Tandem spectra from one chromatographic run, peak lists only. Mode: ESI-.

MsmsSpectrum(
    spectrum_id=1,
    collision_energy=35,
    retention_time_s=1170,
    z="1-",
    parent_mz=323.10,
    msms={233.01: 100, 160.99: 94, 113.01: 38, 305.22: 37, 142.95: 29, 100.98: 18, 178.96: 15, 203.18: 11, 277.11: 10, 221.08: 9, 124.94: 7, 292.98: 6, 262.94: 6, 167.09: 5, 274.94: 5, 130.93: 4, 215.16: 4, 118.95: 4, 158.99: 3, 251.28: 3, 279.20: 3, 244.99: 3}
)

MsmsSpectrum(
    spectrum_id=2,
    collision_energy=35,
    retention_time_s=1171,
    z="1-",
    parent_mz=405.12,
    msms={359.08: 100, 369.31: 65, 361.23: 50, 315.04: 40, 386.92: 37, 345.19: 36, 207.08: 23, 161.20: 22, 328.92: 21, 225.10: 21, 284.85: 21, 377.31: 18, 244.08: 16, 209.16: 15, 388.29: 14, 311.32: 13, 375.28: 12, 139.13: 11, 290.52: 10, 317.29: 10, 330.73: 8, 336.47: 7}
)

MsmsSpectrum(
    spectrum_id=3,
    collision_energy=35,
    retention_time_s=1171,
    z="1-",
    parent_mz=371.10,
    msms={325.23: 100, 323.13: 12, 324.16: 8, 327.20: 2, 191.13: 1, 235.18: 1}
)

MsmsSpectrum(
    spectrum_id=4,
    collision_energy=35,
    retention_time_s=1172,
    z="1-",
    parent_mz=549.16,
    msms={503.21: 100, 341.03: 1}
)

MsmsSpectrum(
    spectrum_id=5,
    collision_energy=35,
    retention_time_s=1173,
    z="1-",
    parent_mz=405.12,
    msms={359.19: 100, 369.06: 57, 361.21: 50, 387.17: 36, 311.26: 25, 319.23: 24, 314.73: 22, 345.03: 17, 197.16: 16, 390.23: 16, 317.10: 13, 317.91: 13, 243.19: 12, 140.93: 10, 376.97: 10, 225.09: 9, 367.53: 9, 263.13: 8, 321.19: 8, 307.46: 8, 257.11: 7, 304.68: 7}
)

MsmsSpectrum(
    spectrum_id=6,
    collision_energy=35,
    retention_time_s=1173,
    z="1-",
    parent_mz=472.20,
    msms={428.51: 100, 292.07: 54, 426.25: 31, 454.21: 23, 352.19: 10, 338.25: 9, 179.20: 8, 454.87: 8, 202.13: 7, 397.07: 6, 311.09: 6, 457.32: 6, 341.20: 5, 424.08: 4, 342.37: 4, 301.28: 4, 425.03: 4, 167.15: 4, 161.13: 4, 162.18: 4, 452.95: 4, 388.09: 4}
)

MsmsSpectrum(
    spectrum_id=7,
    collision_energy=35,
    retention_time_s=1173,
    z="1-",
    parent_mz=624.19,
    msms={282.13: 100, 605.64: 3, 606.27: 3, 534.16: 3, 564.22: 3, 443.67: 3, 340.84: 2, 461.93: 2, 341.47: 2, 503.23: 1, 322.87: 1, 330.96: 1, 487.23: 1}
)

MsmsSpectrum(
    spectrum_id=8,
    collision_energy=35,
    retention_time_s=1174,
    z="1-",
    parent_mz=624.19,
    msms={282.11: 100, 340.93: 6, 461.57: 4, 606.00: 4, 534.21: 2, 178.91: 1, 305.10: 1}
)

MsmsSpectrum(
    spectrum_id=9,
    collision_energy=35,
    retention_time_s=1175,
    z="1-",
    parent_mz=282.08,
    msms={150.03: 100, 132.98: 4}
)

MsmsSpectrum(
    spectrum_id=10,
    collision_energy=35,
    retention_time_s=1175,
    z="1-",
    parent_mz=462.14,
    msms={282.11: 100, 372.14: 17, 402.15: 9, 328.30: 6, 330.17: 5, 384.14: 4, 300.29: 4, 364.11: 4, 416.30: 3, 256.51: 3, 444.03: 3, 435.47: 3, 418.60: 2, 342.47: 2, 298.09: 2, 318.34: 2, 316.54: 1, 317.26: 1, 383.16: 1, 301.29: 1, 265.12: 1, 309.34: 1}
)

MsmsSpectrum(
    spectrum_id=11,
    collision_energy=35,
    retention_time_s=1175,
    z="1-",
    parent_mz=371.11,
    msms={325.15: 100, 323.19: 14, 324.51: 13, 191.10: 1}
)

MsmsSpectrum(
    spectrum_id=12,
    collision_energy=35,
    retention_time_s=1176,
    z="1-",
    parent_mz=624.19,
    msms={282.18: 100, 340.93: 4, 606.02: 3, 563.95: 2, 461.22: 2, 534.14: 2, 533.38: 2, 426.17: 2, 587.67: 1, 462.01: 1, 221.02: 1}
)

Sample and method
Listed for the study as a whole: food metagenome, blank sample
MS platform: LTQ-FT (Thermo Fisher Scientific)
This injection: organism: food metagenome; food: Honey
Data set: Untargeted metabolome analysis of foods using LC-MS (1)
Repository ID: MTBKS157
